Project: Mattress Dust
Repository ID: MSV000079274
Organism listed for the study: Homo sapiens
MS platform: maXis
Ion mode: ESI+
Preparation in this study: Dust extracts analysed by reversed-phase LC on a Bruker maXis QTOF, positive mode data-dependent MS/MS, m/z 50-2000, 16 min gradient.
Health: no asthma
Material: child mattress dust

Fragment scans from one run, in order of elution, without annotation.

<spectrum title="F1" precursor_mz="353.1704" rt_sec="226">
<m_z>353.171 335.159 317.147 161.093 140.053 139.050 133.101 122.041 121.039</m_z>
<height>32 20 7 6 8 100 8 7 47</height>
</spectrum>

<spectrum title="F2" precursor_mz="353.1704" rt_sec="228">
<m_z>353.170 335.159 317.145 151.109 140.053 139.050 133.103 121.039 105.067</m_z>
<height>29 20 4 4 10 100 7 38 5</height>
</spectrum>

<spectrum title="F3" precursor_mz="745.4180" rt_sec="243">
<m_z>745.416</m_z>
<height>100</height>
</spectrum>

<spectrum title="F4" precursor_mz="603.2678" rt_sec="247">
<m_z>433.173 417.167 416.166 415.164 281.093 264.083 263.080 246.072 245.070 233.075 228.061 227.059 209.046</m_z>
<height>3 7 26 100 2 5 42 4 62 2 6 43 5</height>
</spectrum>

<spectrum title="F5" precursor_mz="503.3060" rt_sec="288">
<m_z>216.133 215.128 171.099 125.095</m_z>
<height>11 100 5 7</height>
</spectrum>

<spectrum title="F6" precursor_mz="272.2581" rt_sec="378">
<m_z>272.258 104.070</m_z>
<height>100 19</height>
</spectrum>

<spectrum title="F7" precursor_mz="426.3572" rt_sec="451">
<m_z>426.358 308.266 307.262 121.102 109.103 95.086</m_z>
<height>22 23 100 4 7 12</height>
</spectrum>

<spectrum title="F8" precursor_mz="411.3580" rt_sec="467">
<m_z>295.260 282.202 281.224 187.108 171.086 170.081 169.098 154.059 153.055 152.070 125.059 124.075</m_z>
<height>6 9 7 13 5 87 8 10 100 33 28 22</height>
</spectrum>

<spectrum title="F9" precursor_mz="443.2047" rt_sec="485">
<m_z>443.205 363.249 284.266 283.263 142.938</m_z>
<height>100 6 5 21 17</height>
</spectrum>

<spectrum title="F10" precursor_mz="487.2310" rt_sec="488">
<m_z>487.231 485.292 442.195 438.187 437.190 420.177 419.178 407.272 401.166 384.157 383.156 367.278 365.144 142.939</m_z>
<height>100 2 3 3 11 6 20 2 9 2 6 8 4 14</height>
</spectrum>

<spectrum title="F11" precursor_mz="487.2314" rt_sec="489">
<m_z>487.231 485.286 437.187 420.179 419.177 407.274 402.173 401.167 384.158 383.270 383.159 367.281 365.146 142.939</m_z>
<height>100 3 8 3 17 4 2 7 4 2 5 7 6 10</height>
</spectrum>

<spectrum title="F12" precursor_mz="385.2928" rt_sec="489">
<m_z>385.290 326.334 325.328 324.326 298.281 297.279 283.262 267.262</m_z>
<height>16 7 33 100 15 69 18 3</height>
</spectrum>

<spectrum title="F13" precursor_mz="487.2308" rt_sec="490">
<m_z>487.230 485.284 442.193 437.190 419.178 407.272 402.175 401.167 383.152 368.287 367.285 365.144 239.146 142.939</m_z>
<height>100 5 3 11 30 5 4 15 7 3 9 10 4 14</height>
</spectrum>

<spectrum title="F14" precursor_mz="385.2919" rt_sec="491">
<m_z>385.293 326.328 325.328 324.325 298.280 297.278 283.262</m_z>
<height>9 5 35 100 11 75 17</height>
</spectrum>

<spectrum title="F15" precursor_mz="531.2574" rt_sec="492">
<m_z>531.256 529.317 451.303 427.304 412.309 411.307 142.939</m_z>
<height>100 2 4 2 3 11 5</height>
</spectrum>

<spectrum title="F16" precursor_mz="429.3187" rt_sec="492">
<m_z>429.318 311.311 310.309 309.278</m_z>
<height>100 12 38 26</height>
</spectrum>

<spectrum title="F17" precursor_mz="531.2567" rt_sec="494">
<m_z>531.257 529.375 451.293 411.306 142.939</m_z>
<height>100 3 8 16 4</height>
</spectrum>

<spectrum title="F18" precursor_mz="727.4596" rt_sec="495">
<m_z>727.460</m_z>
<height>100</height>
</spectrum>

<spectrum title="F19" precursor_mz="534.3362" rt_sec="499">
<m_z>534.335 532.394 532.261 531.256 333.185 177.112 133.084</m_z>
<height>100 3 5 5 4 3 4</height>
</spectrum>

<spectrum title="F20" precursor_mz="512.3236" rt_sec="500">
<m_z>512.323 510.327 509.814 509.326 429.315 377.218 333.189 284.262 283.262 187.133 177.110 144.076 133.085</m_z>
<height>100 4 3 5 5 3 5 3 7 8 3 4 3</height>
</spectrum>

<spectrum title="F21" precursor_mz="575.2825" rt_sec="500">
<m_z>575.282 573.454 572.444 495.324 456.338 455.335 284.266 283.262 216.132 215.127</m_z>
<height>100 4 6 6 3 9 10 27 5 24</height>
</spectrum>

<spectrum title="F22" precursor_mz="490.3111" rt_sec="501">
<m_z>490.311 488.305 487.800 487.357 487.302 419.173 401.165 333.189 177.111 144.075 133.086</m_z>
<height>100 4 4 5 5 5 6 4 6 4 3</height>
</spectrum>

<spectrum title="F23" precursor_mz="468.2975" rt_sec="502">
<m_z>468.299 466.306 465.793 465.298 377.218 333.188 177.113 133.086</m_z>
<height>100 4 5 8 4 4 7 8</height>
</spectrum>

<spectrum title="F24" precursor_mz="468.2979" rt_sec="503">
<m_z>468.297 465.787 465.308 177.109</m_z>
<height>100 13 16 8</height>
</spectrum>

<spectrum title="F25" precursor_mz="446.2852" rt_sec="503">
<m_z>446.284 444.285 443.779 443.273</m_z>
<height>100 5 8 6</height>
</spectrum>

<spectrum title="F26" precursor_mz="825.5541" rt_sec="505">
<m_z>825.554 134.089</m_z>
<height>100 1</height>
</spectrum>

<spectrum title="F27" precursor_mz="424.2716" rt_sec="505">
<m_z>424.271 422.264 421.764 421.261 325.332 324.326</m_z>
<height>12 1 2 1 3 100</height>
</spectrum>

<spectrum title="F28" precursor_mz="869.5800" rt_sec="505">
<m_z>869.579</m_z>
<height>100</height>
</spectrum>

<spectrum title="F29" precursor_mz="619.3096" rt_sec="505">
<m_z>619.308 617.427 539.354 499.359</m_z>
<height>100 4 5 8</height>
</spectrum>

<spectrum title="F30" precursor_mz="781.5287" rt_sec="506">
<m_z>781.529 133.087</m_z>
<height>100 1</height>
</spectrum>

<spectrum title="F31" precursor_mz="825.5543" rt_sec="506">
<m_z>825.554 177.112</m_z>
<height>100 3</height>
</spectrum>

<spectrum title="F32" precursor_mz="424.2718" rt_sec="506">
<m_z>424.271 324.326</m_z>
<height>12 100</height>
</spectrum>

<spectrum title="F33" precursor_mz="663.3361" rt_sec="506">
<m_z>663.337 563.393 543.388 133.084</m_z>
<height>100 2 5 3</height>
</spectrum>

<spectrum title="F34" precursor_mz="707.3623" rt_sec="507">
<m_z>707.362 607.427 588.414 587.417</m_z>
<height>100 1 2 4</height>
</spectrum>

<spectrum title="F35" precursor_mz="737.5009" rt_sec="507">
<m_z>737.503</m_z>
<height>100</height>
</spectrum>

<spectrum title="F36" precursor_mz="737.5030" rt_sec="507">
<m_z>737.503</m_z>
<height>100</height>
</spectrum>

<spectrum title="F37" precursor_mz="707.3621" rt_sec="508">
<m_z>707.362 607.427 177.110</m_z>
<height>100 2 3</height>
</spectrum>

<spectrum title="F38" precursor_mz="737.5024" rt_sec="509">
<m_z>737.502 736.854</m_z>
<height>100 1</height>
</spectrum>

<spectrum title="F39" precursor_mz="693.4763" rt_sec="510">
<m_z>693.824 693.477 693.309 693.139 692.329</m_z>
<height>1 100 1 1 1</height>
</spectrum>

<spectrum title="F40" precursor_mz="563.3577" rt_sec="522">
<m_z>563.359 561.397 283.289 282.277 177.112 133.086</m_z>
<height>100 90 6 9 5 7</height>
</spectrum>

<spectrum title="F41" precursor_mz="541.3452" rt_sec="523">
<m_z>541.344 166.092 133.086</m_z>
<height>100 4 6</height>
</spectrum>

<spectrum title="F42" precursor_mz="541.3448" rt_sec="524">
<m_z>541.344 538.840 377.217 333.189 133.084</m_z>
<height>100 4 5 6 7</height>
</spectrum>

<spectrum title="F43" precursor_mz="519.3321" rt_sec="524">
<m_z>519.333 517.371 474.175 333.182 133.086</m_z>
<height>100 90 7 4 4</height>
</spectrum>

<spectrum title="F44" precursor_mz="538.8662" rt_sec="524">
<m_z>377.218 289.161 177.110 144.079 133.085</m_z>
<height>36 34 34 37 100</height>
</spectrum>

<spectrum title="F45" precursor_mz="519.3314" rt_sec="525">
<m_z>519.330 517.371 516.821 474.180 433.180 377.217 282.277 177.111 144.077 133.085</m_z>
<height>100 46 4 6 3 4 7 4 6 4</height>
</spectrum>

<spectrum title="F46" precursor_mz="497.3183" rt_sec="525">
<m_z>497.318 177.111 144.074 133.083</m_z>
<height>100 5 6 12</height>
</spectrum>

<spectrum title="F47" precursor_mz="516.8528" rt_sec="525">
<m_z>515.300 377.216 282.279 177.111 166.089 133.085</m_z>
<height>53 68 65 75 49 100</height>
</spectrum>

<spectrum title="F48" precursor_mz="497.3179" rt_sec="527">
<m_z>497.317 494.811 494.307 177.107 166.086 144.075</m_z>
<height>100 5 5 4 4 4</height>
</spectrum>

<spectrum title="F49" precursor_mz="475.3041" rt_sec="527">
<m_z>475.305 473.342 472.797 312.303 311.298 144.076 133.086</m_z>
<height>100 52 5 4 6 6 8</height>
</spectrum>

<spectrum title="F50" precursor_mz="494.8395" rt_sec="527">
<m_z>481.267 377.209 289.162 166.088 133.084</m_z>
<height>82 100 73 76 92</height>
</spectrum>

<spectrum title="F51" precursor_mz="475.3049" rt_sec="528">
<m_z>475.305 473.342 472.804 433.189 399.303 377.209 333.188 282.275 177.113 144.076</m_z>
<height>100 39 7 6 7 6 7 5 7 5</height>
</spectrum>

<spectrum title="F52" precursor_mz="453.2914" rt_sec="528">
<m_z>453.292 450.283 144.077 133.085</m_z>
<height>100 9 7 10</height>
</spectrum>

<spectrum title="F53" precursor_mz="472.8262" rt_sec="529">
<m_z>333.188 144.077</m_z>
<height>54 100</height>
</spectrum>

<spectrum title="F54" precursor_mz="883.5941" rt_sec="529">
<m_z>883.594 133.085</m_z>
<height>100 2</height>
</spectrum>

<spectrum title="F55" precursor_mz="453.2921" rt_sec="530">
<m_z>453.292 377.213 133.084</m_z>
<height>100 6 9</height>
</spectrum>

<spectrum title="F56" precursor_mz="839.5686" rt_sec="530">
<m_z>839.570</m_z>
<height>100</height>
</spectrum>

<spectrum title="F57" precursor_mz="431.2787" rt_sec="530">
<m_z>431.277 429.316 339.327 312.294 311.293</m_z>
<height>100 77 11 14 50</height>
</spectrum>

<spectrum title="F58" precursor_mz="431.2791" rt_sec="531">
<m_z>431.281 429.317 428.270 311.295</m_z>
<height>100 76 21 52</height>
</spectrum>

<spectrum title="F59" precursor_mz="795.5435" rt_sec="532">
<m_z>795.543</m_z>
<height>100</height>
</spectrum>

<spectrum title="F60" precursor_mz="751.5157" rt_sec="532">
<m_z>751.517 750.551</m_z>
<height>100 1</height>
</spectrum>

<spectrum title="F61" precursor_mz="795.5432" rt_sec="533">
<m_z>795.544 133.086</m_z>
<height>100 1</height>
</spectrum>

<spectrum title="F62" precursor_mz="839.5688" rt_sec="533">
<m_z>839.568 383.177</m_z>
<height>100 5</height>
</spectrum>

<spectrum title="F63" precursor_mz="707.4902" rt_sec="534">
<m_z>707.491</m_z>
<height>100</height>
</spectrum>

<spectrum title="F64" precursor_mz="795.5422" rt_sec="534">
<m_z>795.543</m_z>
<height>100</height>
</spectrum>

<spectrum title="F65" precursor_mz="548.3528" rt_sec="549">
<m_z>548.350 545.357 452.304 451.304 369.290 144.074</m_z>
<height>100 5 9 16 5 5</height>
</spectrum>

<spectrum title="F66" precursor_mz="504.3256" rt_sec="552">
<m_z>504.325 501.320 439.203 422.198 421.192 315.218 311.290 297.208 177.112 166.091 144.079 133.085</m_z>
<height>100 4 6 4 6 4 7 6 3 3 6 4</height>
</spectrum>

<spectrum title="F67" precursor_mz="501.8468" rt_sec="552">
<m_z>439.202 421.191 377.211 359.247 333.188 311.295 271.197 177.112 166.091 144.080 133.085</m_z>
<height>69 87 45 60 44 100 47 74 77 69 56</height>
</spectrum>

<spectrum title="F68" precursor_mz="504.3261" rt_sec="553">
<m_z>504.326 502.325 501.377 439.204 421.189 377.209 359.245 341.232 315.223 311.295 177.111 144.077 133.085</m_z>
<height>100 5 7 5 9 5 8 6 5 9 8 9 4</height>
</spectrum>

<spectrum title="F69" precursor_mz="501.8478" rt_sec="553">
<m_z>499.349 439.200 421.192 377.214 359.242 341.238 333.187 311.297 177.112 133.084</m_z>
<height>47 68 49 54 64 56 45 100 51 82</height>
</spectrum>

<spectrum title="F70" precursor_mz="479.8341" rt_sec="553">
<m_z>419.224 413.286 333.187 177.112 166.094 162.990 160.975 144.076 133.084</m_z>
<height>44 49 45 55 42 94 54 62 100</height>
</spectrum>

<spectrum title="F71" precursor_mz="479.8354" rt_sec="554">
<m_z>377.215 359.205 333.186 177.114 166.089 162.992 160.974 144.075 133.087</m_z>
<height>51 41 66 51 68 100 55 50 66</height>
</spectrum>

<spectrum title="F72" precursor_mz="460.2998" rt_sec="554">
<m_z>460.299 458.419 359.248 339.324 177.107 133.085</m_z>
<height>100 8 13 16 10 14</height>
</spectrum>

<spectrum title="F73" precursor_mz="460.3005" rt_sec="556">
<m_z>460.299 457.791 457.290 421.197 341.235 339.325 311.295 271.192</m_z>
<height>100 5 6 6 4 14 4 5</height>
</spectrum>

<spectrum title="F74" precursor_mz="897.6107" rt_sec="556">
<m_z>897.611 427.210</m_z>
<height>100 4</height>
</spectrum>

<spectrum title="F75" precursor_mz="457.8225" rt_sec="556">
<m_z>437.238 353.359 352.356 340.333 339.325 333.191 311.293 177.114 133.085</m_z>
<height>21 41 80 26 100 21 22 20 30</height>
</spectrum>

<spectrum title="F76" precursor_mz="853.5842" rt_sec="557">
<m_z>853.585 177.115</m_z>
<height>100 1</height>
</spectrum>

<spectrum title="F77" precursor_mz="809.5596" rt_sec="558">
<m_z>809.559</m_z>
<height>100</height>
</spectrum>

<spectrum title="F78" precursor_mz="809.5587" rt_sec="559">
<m_z>809.559 806.602</m_z>
<height>100 1</height>
</spectrum>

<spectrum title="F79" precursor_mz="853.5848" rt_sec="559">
<m_z>853.584 133.084</m_z>
<height>100 3</height>
</spectrum>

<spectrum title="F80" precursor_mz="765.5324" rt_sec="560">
<m_z>765.533</m_z>
<height>100</height>
</spectrum>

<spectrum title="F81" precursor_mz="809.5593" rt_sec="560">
<m_z>809.559 133.085</m_z>
<height>100 1</height>
</spectrum>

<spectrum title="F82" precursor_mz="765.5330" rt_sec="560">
<m_z>765.533 764.481</m_z>
<height>100 1</height>
</spectrum>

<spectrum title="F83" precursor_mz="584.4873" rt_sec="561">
<m_z>584.488 313.299 312.298 311.294 201.138 200.134 199.132</m_z>
<height>30 5 24 100 4 10 83</height>
</spectrum>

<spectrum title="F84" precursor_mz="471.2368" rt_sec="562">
<m_z>471.237 391.278 142.939</m_z>
<height>100 4 16</height>
</spectrum>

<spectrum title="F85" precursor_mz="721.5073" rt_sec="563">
<m_z>721.507 323.255</m_z>
<height>100 1</height>
</spectrum>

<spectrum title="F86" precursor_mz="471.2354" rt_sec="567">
<m_z>471.236 469.349 469.299 391.276 353.342 142.939</m_z>
<height>100 5 5 9 9 19</height>
</spectrum>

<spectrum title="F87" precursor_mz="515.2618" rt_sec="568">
<m_z>515.262 457.344 436.308 435.307 411.304 396.316 395.310 391.288 142.937</m_z>
<height>100 1 1 4 1 2 6 1 11</height>
</spectrum>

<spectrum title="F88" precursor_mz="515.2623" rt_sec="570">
<m_z>515.262 436.306 435.304 395.309 142.938</m_z>
<height>100 1 4 7 11</height>
</spectrum>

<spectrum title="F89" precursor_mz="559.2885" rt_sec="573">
<m_z>559.290 556.363 555.863 479.338 439.339 355.072 285.011 142.937</m_z>
<height>100 6 4 5 8 4 5 4</height>
</spectrum>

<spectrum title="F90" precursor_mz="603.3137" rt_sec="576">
<m_z>603.315 601.387 524.366 523.355 484.370 483.364 337.207 265.102 239.085 142.940</m_z>
<height>100 1 1 2 2 7 1 1 1 1</height>
</spectrum>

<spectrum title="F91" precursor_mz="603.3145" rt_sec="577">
<m_z>603.314 524.367 523.359 499.364 484.363 483.363 299.194 265.105 142.937</m_z>
<height>100 1 3 1 2 8 1 1 1</height>
</spectrum>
